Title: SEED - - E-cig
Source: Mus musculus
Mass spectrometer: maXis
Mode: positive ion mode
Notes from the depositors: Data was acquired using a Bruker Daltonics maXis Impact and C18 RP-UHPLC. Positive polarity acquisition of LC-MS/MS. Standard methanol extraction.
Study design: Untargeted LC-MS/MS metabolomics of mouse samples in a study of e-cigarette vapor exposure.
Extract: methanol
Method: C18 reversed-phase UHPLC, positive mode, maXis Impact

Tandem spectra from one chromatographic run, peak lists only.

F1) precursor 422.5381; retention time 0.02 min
98.9750[10]
112.9895[18]
130.9998[100]
149.0110[54]
167.0218[7]
269.9350[9]
289.9329[8]
393.9708[8]
413.9786[9]
415.9710[7]

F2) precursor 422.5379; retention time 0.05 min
58.9623[7]
82.9793[8]
98.9753[6]
112.9903[9]
130.9992[100]
149.0116[43]
167.0216[12]
269.9348[6]
331.9539[9]
393.9727[9]
413.9748[6]

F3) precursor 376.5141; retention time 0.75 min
106.0251[3]
118.0653[3]
121.0734[3]
130.0652[3]
132.0796[5]
144.0786[3]
161.1053[21]
162.1076[4]
171.0897[4]
173.0686[3]
173.1075[7]
183.0894[3]
185.0722[2]
185.1055[6]
187.0853[100]
188.0865[12]
195.0912[3]
201.1006[4]
211.0862[3]
217.0949[5]
225.1010[8]
229.0959[33]
230.1006[4]
238.1328[5]
241.1322[2]
243.1104[6]
255.1100[2]
374.2007[3]

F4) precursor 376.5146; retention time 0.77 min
106.0280[3]
121.0751[3]
130.0620[4]
159.0913[4]
161.1067[8]
171.0894[7]
173.0688[20]
173.1060[7]
174.0708[4]
175.0860[3]
185.1077[4]
186.0531[4]
187.0850[100]
188.0890[15]
189.1011[3]
197.1072[3]
199.0822[3]
213.1003[3]
215.0774[4]
215.1160[4]
217.0940[3]
225.1005[8]
229.0953[7]
230.1019[2]
243.1130[6]
243.1481[6]
359.1532[3]
374.1978[3]

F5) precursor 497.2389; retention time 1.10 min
106.0273[11]
107.0306[1]
126.0891[2]
148.0742[6]
161.1051[3]
173.1065[1]
203.1164[2]
231.1106[12]
232.1157[1]
249.1215[100]
250.1252[15]
251.1280[1]

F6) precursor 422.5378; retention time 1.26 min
82.9777[5]
98.9738[8]
112.9902[12]
130.9999[100]
138.0911[4]
149.0101[42]
159.0907[5]
161.1049[9]
167.0203[7]
171.0914[4]
173.1050[12]
175.0861[5]
218.1238[5]
261.1220[29]
317.9962[5]
329.9523[4]
331.1726[5]
377.0189[5]
378.2315[6]
393.9718[10]
413.9765[9]
414.9685[4]
415.9714[6]

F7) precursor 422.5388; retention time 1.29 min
98.9735[7]
106.0268[7]
112.9897[9]
114.0534[3]
130.9997[72]
138.0916[8]
144.0774[4]
148.0744[9]
149.0103[30]
161.1053[14]
167.0207[5]
171.0876[4]
173.1031[8]
218.1277[4]
233.1260[3]
243.1157[6]
261.1216[100]
262.1252[16]
272.1364[3]
317.1732[3]
329.9574[3]
331.9334[3]
347.1892[5]
351.9589[7]
373.9644[4]
393.9673[8]
413.9785[5]
420.2379[3]

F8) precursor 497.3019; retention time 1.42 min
130.0635[4]
161.1056[100]
162.1089[12]
218.1262[2]
290.1641[3]
306.1596[4]
307.1625[1]
347.1856[3]
466.2610[7]
467.2609[3]
497.3022[24]

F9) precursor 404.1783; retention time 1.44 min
106.0281[5]
119.0506[3]
131.0025[6]
149.1065[6]
159.0908[3]
161.1043[7]
164.9825[4]
171.0934[4]
173.1067[12]
174.1081[3]
199.0851[4]
255.1138[11]
268.1114[4]
330.1469[3]
402.1948[4]
404.1774[100]

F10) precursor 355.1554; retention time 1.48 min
106.0268[9]
130.0651[3]
130.9975[3]
148.0751[2]
149.0101[3]
149.0702[7]
161.1061[3]
168.9721[3]
171.0857[2]
173.1036[4]
191.0772[3]
199.0879[2]
217.1345[2]
223.0451[2]
234.1008[13]
237.1019[2]
248.1164[18]
249.1205[4]
250.1258[3]
261.1213[7]
327.1632[2]
355.1547[100]

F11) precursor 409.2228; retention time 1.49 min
106.0276[9]
130.9999[2]
148.0727[2]
161.1053[13]
162.1086[3]
163.1185[4]
173.1056[3]
175.0877[3]
189.1003[2]
198.1157[3]
215.1156[3]
231.1144[2]
243.1126[4]
249.1230[2]
252.1480[2]
261.1218[100]
262.1246[17]
263.1266[3]
304.1461[11]
305.1398[2]
333.1700[2]
349.2038[2]
409.2231[14]

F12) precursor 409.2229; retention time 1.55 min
106.0277[10]
148.0734[1]
161.1061[3]
198.1134[4]
205.0954[1]
243.1119[3]
261.1219[100]
262.1259[17]
263.1271[2]
304.1436[13]
305.1461[3]
349.2001[1]
409.2242[8]

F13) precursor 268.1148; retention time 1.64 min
56.9663[3]
80.0456[3]
100.9879[2]
106.0647[3]
112.9880[4]
119.0612[3]
121.0771[3]
130.0628[5]
130.9998[100]
132.0023[3]
132.0800[3]
149.0106[48]
150.0146[2]
156.9960[4]
158.0831[4]
159.0901[4]
160.0873[3]
161.1065[5]
167.0193[7]
171.0907[4]
173.1084[4]
175.0882[3]
177.0052[31]
184.0983[3]
195.0146[8]
207.0880[3]
213.1165[3]

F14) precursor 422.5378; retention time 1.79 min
98.9734[8]
100.9870[6]
106.0280[3]
112.9894[16]
130.9995[100]
149.0104[39]
153.0067[3]
157.0722[4]
161.1072[8]
167.0200[8]
173.1067[5]
185.1052[3]
223.0460[4]
261.1224[5]
269.9349[4]
289.9381[4]
329.9548[4]
331.9507[6]
333.9451[4]
393.9697[13]
395.9645[5]
413.9758[7]
415.9709[7]

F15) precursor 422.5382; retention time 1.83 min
82.9790[4]
98.9734[9]
112.9878[14]
130.9997[100]
132.0033[4]
149.0101[52]
149.1060[4]
151.0068[6]
161.1055[6]
167.0194[7]
173.1060[9]
247.9330[4]
261.1235[5]
269.9354[5]
270.9656[4]
287.9483[4]
289.9421[8]
311.9471[4]
331.9539[7]
351.9601[4]
377.0235[4]
393.9717[7]

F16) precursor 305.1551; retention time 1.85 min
130.0620[9]
131.0008[10]
135.0226[6]
149.0105[5]
151.0050[4]
159.0888[11]
161.1045[6]
170.0842[4]
171.0901[7]
173.1040[5]
183.0903[22]
201.0918[4]
209.0594[9]
224.1148[5]
231.1074[5]
287.1395[4]
303.1525[9]
305.1555[100]

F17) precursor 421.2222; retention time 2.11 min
58.9610[4]
98.9737[6]
106.0256[6]
112.9900[12]
118.9997[3]
130.9997[76]
144.0764[6]
149.0106[39]
151.0065[3]
161.1049[9]
167.0195[6]
173.1081[5]
206.0765[8]
207.0853[3]
224.0916[6]
245.9350[4]
261.0793[3]
261.1219[100]
262.1265[15]
304.1439[4]
333.9537[3]
349.9656[3]
373.9679[4]
377.0163[4]
393.9711[7]
413.9703[5]
415.9695[6]
421.2225[5]

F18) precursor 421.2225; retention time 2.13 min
98.9737[9]
106.0262[10]
112.9889[9]
130.0649[4]
130.9998[84]
144.0791[4]
149.0098[35]
161.1047[10]
167.0194[9]
171.0889[6]
173.1036[6]
206.0806[7]
224.0920[4]
243.1143[4]
261.1218[100]
262.1266[10]
269.9373[4]
288.1475[5]
291.9401[3]
331.9553[4]
351.9584[5]
377.0114[4]
393.9683[6]
413.9791[5]
415.9718[4]
421.2265[6]

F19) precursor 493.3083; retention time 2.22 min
106.0271[3]
132.0765[3]
148.0739[2]
161.1063[17]
173.1058[100]
174.1077[16]
177.0996[4]
185.1063[3]
199.0849[3]
322.1214[3]
330.1778[2]
333.2019[2]
490.2451[4]
491.2251[4]
491.2668[8]
493.3070[18]

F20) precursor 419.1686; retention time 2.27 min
98.9745[5]
106.0274[8]
112.9890[3]
130.9999[39]
149.0103[24]
161.1054[9]
167.0217[5]
171.0890[11]
173.1047[10]
199.1245[2]
211.0864[3]
231.0735[3]
239.1575[5]
243.1144[3]
247.9285[3]
257.0896[3]
261.1225[100]
262.1263[14]
263.1312[3]
283.1046[26]
284.1074[3]
288.1520[4]
296.1379[4]
415.9746[3]
417.1883[5]
419.1685[75]

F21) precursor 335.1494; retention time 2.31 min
78.0331[1]
106.0272[8]
130.9997[1]
151.0067[2]
171.0902[1]
172.0744[2]
199.0852[100]
200.0887[14]
201.0914[1]
292.1074[11]
293.1097[2]
335.1489[5]

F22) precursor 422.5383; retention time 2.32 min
86.9732[6]
98.9745[12]
100.9903[7]
106.0269[10]
112.9902[11]
131.0000[100]
134.9915[7]
144.0779[10]
149.0102[49]
161.1035[16]
167.0222[8]
171.0909[14]
173.1031[16]
261.1207[68]
262.1260[22]
267.9399[5]
278.1638[7]
288.1495[6]
329.1354[8]
393.9673[9]
413.9749[11]
415.9720[5]
420.2173[7]

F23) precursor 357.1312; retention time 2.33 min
106.0272[8]
121.0711[3]
130.0613[5]
132.0801[4]
144.0812[4]
159.0894[4]
160.0950[3]
161.1042[8]
171.0911[16]
173.1056[9]
175.0853[8]
175.1171[3]
183.0910[3]
185.0727[4]
185.1049[8]
186.1040[3]
187.0860[5]
197.1079[7]
198.1110[13]
199.0845[8]
199.1148[3]
222.1027[3]
340.1223[3]
340.1730[3]
355.1901[100]
357.1319[16]

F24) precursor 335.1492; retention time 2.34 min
78.0324[1]
106.0276[9]
130.9994[3]
149.0092[2]
151.0063[3]
169.0184[1]
171.0898[1]
172.0744[2]
186.0769[1]
199.0849[100]
200.0884[13]
292.1071[11]
293.1072[1]
335.1499[4]

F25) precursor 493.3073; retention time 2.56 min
130.0637[2]
142.0621[2]
158.0818[2]
161.1066[4]
173.1058[100]
174.1086[13]
333.2069[1]
493.3074[11]

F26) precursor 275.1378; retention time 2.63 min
106.0278[3]
106.0632[2]
117.0560[2]
118.0653[1]
121.0741[1]
130.0628[10]
131.0665[2]
142.0650[1]
143.0706[1]
144.0776[4]
145.0766[2]
154.0636[2]
155.0603[1]
156.0662[21]
157.0726[3]
158.0817[3]
159.0893[1]
161.1073[2]
170.0813[4]
171.0899[100]
172.0931[12]
173.1046[6]
175.0844[2]
185.1060[1]
199.0824[1]
217.0949[10]
218.1007[1]
275.1393[1]

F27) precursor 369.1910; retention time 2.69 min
78.0340[2]
106.0274[95]
107.0304[8]
119.0606[1]
124.0383[1]
130.0632[2]
132.0801[2]
137.0698[6]
148.0741[29]
149.0693[100]
149.1053[2]
150.0713[10]
159.0901[2]
161.1064[6]
162.1087[1]
171.0904[2]
173.1062[3]
179.1158[3]
185.0714[1]
191.0797[62]
192.0820[6]
213.1009[1]
233.1272[8]
234.1286[2]
296.1042[1]
367.1909[3]

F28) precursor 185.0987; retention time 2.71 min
78.0330[37]
79.0381[5]
80.0500[3]
93.0557[10]
96.0438[2]
98.0604[2]
106.0272[100]
106.0656[5]
107.0295[10]
108.0409[5]
111.0303[17]
118.0631[4]
124.0385[2]
130.0653[4]
131.0578[2]
134.0587[11]
135.0648[3]
135.0895[3]
137.0675[6]
143.0701[2]
144.0707[2]
148.0736[59]
149.0778[10]
157.0733[5]
159.0884[4]
161.1035[7]
163.0854[3]
179.1161[2]

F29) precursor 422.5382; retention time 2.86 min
98.9742[13]
100.9880[5]
106.0277[12]
112.9899[9]
119.0584[6]
130.0640[7]
131.0000[100]
132.0774[9]
137.0687[5]
149.0115[40]
149.0715[8]
149.1047[9]
161.1066[18]
167.0213[7]
168.1006[53]
169.0731[21]
171.0888[23]
173.1064[26]
175.0842[8]
197.1046[7]
211.0831[9]
215.1167[5]
229.0932[6]
331.9545[6]
373.9632[5]
393.9724[12]
413.9749[7]
415.9731[5]

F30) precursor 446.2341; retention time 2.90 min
106.0291[8]
119.0598[8]
130.0613[9]
132.0781[11]
145.0702[7]
147.0900[8]
149.1062[11]
159.0923[5]
161.1065[22]
171.0890[14]
173.1064[19]
174.1103[6]
175.0839[6]
177.1007[6]
185.0688[8]
185.1083[10]
213.0981[6]
296.1380[10]
311.1355[20]
312.1402[15]
327.1608[5]
337.1306[5]
340.1614[5]
354.1905[24]
355.1878[9]
370.1787[11]
444.2062[11]
446.2339[100]

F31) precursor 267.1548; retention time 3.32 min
100.9906[5]
106.0262[9]
106.0649[6]
112.9893[12]
124.0401[4]
130.0636[11]
131.0003[100]
132.0779[6]
144.0768[5]
149.0107[48]
154.0632[4]
157.0748[6]
158.0820[5]
159.0871[8]
167.0213[5]
170.0821[8]
171.0908[16]
172.0290[4]
175.0796[4]
177.0061[28]
183.0891[4]
185.0932[5]
195.0177[8]
197.1067[5]
199.0846[5]
249.1450[4]
265.1229[5]
267.1542[26]

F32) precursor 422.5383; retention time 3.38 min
98.9740[8]
106.0278[8]
112.9885[13]
116.9861[5]
121.0743[5]
131.0001[100]
132.0785[5]
134.9924[4]
149.0102[44]
149.1048[9]
159.0889[5]
167.0211[6]
171.0913[12]
173.1057[14]
187.0862[4]
279.9853[4]
289.9429[5]
329.9590[5]
331.9491[4]
333.9512[6]
349.9616[5]
351.9588[4]
393.9701[12]
395.9670[5]
413.9868[8]

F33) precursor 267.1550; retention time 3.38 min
80.0481[4]
82.9795[6]
106.0267[8]
106.0655[5]
108.0805[4]
112.9897[10]
118.0633[4]
130.0641[5]
130.9994[100]
144.0764[7]
149.0107[56]
155.0595[5]
159.0925[6]
167.0224[9]
169.0789[6]
170.0818[5]
171.0907[9]
173.1038[5]
177.0042[36]
183.0913[7]
185.0697[4]
190.0792[6]
195.0149[9]
197.1026[6]
207.0918[7]
213.0967[4]
249.1470[5]
267.1553[66]

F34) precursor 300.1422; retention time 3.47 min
130.0648[3]
131.0682[3]
132.0813[3]
138.0537[3]
157.0722[5]
159.0900[4]
164.9847[2]
166.0480[100]
166.9784[3]
167.0522[10]
171.0937[5]
176.0919[2]
182.0424[4]
183.0883[4]
206.0947[3]
209.0587[5]
224.0896[28]
225.0938[4]
300.1437[4]

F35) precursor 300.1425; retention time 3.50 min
106.0273[3]
119.0588[5]
130.0636[3]
136.0379[4]
138.0505[4]
159.0912[4]
164.9812[2]
166.0488[100]
166.9827[4]
167.0525[14]
171.0912[6]
173.1046[3]
182.0429[5]
185.0682[3]
209.0567[4]
224.0915[29]
225.0910[3]
300.1463[3]

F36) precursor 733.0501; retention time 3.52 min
115.0356[19]
130.9989[23]
149.0100[8]
173.1038[6]
377.0177[50]
602.0169[6]
622.0313[68]
623.0294[5]
644.0089[100]
645.0110[16]

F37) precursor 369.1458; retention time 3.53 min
106.0262[56]
130.0632[58]
130.9977[36]
132.0797[33]
149.0057[37]
159.0893[42]
161.1068[55]
171.0888[100]
173.1056[36]
183.0901[46]
185.0988[57]
265.0960[33]
292.1114[37]
295.1046[59]
295.1401[36]
344.1036[32]
367.1487[38]
369.1451[58]

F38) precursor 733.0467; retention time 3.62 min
115.0343[8]
130.9993[29]
149.0104[13]
161.1087[3]
167.0216[5]
377.0149[23]
602.0256[8]
622.0291[43]
623.0355[12]
644.0113[100]
645.0169[10]

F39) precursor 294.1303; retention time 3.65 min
106.0274[7]
119.0594[5]
130.0599[5]
133.0686[5]
146.0735[5]
157.0734[5]
158.0827[5]
161.1078[6]
171.0915[6]
177.0354[13]
185.0676[6]
202.0319[5]
220.0463[6]
225.0949[5]
235.0807[100]
236.0845[15]

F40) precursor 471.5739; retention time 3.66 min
106.0268[17]
131.0012[100]
149.0114[53]
159.0887[21]
161.1064[30]
167.0241[13]
171.0905[16]
173.1024[22]
185.1064[13]
319.1331[15]
376.1367[12]

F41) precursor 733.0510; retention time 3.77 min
115.0340[15]
131.0000[27]
149.0083[8]
173.1042[4]
377.0143[24]
602.0222[4]
622.0285[62]
623.0293[11]
644.0106[100]
645.0088[9]

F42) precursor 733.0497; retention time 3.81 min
115.0356[15]
130.9992[22]
149.0097[10]
173.1096[4]
377.0152[25]
397.0359[4]
602.0183[7]
622.0281[72]
623.0348[9]
644.0104[100]
645.0120[15]

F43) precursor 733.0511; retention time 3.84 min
115.0349[21]
130.9996[22]
149.0105[14]
167.0190[4]
173.1049[5]
377.0159[21]
386.0218[4]
602.0245[10]
622.0286[49]
623.0447[5]
644.0098[100]
645.0131[10]

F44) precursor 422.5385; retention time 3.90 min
58.9603[3]
82.9784[3]
98.9751[11]
100.9910[4]
112.9892[17]
116.9838[3]
131.0001[100]
132.0033[3]
134.9925[4]
149.0102[43]
167.0211[7]
171.0881[4]
232.9236[3]
269.9382[3]
289.9406[4]
290.0076[4]
304.1428[5]
309.9473[3]
331.9539[8]
377.0168[4]
393.9745[8]
395.9565[4]
413.9767[5]
415.9724[5]

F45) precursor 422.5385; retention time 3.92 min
58.9609[5]
82.9809[4]
86.9726[4]
98.9730[11]
100.9899[5]
112.9900[20]
130.9998[100]
132.0022[6]
149.0107[55]
151.0063[5]
167.0199[8]
269.9357[4]
287.9446[4]
289.9462[6]
292.9306[4]
304.1437[5]
331.9498[5]
351.9578[5]
377.0164[4]
393.9721[12]
413.9725[8]
415.9777[7]

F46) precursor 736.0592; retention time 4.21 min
112.9884[4]
115.0354[10]
131.0005[18]
149.0114[6]
377.0142[18]
602.0229[9]
622.0294[40]
623.0305[10]
644.0124[100]
645.0173[15]
646.0170[4]

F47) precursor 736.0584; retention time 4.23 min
112.9874[4]
115.0349[13]
130.9993[15]
149.0090[7]
173.1047[3]
377.0131[24]
622.0274[42]
623.0328[5]
644.0096[100]
644.0815[3]
645.0212[11]
646.0079[3]

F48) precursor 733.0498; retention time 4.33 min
115.0364[14]
130.9997[21]
149.0116[15]
167.0224[3]
328.9946[4]
377.0131[23]
602.0222[9]
622.0303[55]
623.0400[4]
644.0114[100]
645.0155[9]
679.9749[3]

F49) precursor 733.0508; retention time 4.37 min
115.0351[13]
131.0001[19]
149.0089[10]
151.0069[3]
173.1084[3]
377.0167[23]
602.0298[7]
622.0282[53]
623.0372[7]
641.0033[3]
644.0114[100]
645.0126[9]

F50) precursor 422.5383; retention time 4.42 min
58.9612[7]
82.9795[4]
98.9741[7]
100.9866[4]
112.9892[22]
131.0003[100]
149.0097[62]
167.0196[10]
247.9288[4]
268.9194[3]
289.9799[4]
297.9874[4]
311.9492[4]
331.9543[8]
333.9455[4]
373.9634[5]
377.0186[4]
393.9677[7]
413.9785[6]
415.9653[7]

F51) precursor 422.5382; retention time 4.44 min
58.9611[3]
82.9789[5]
98.9738[14]
112.9893[13]
131.0001[100]
134.9929[3]
149.0103[46]
151.0079[3]
167.0202[11]
290.9230[3]
318.0020[3]
331.9529[6]
333.9524[3]
349.9633[4]
351.9584[3]
373.9610[6]
377.0146[3]
393.9685[11]
413.9780[7]
415.9727[6]
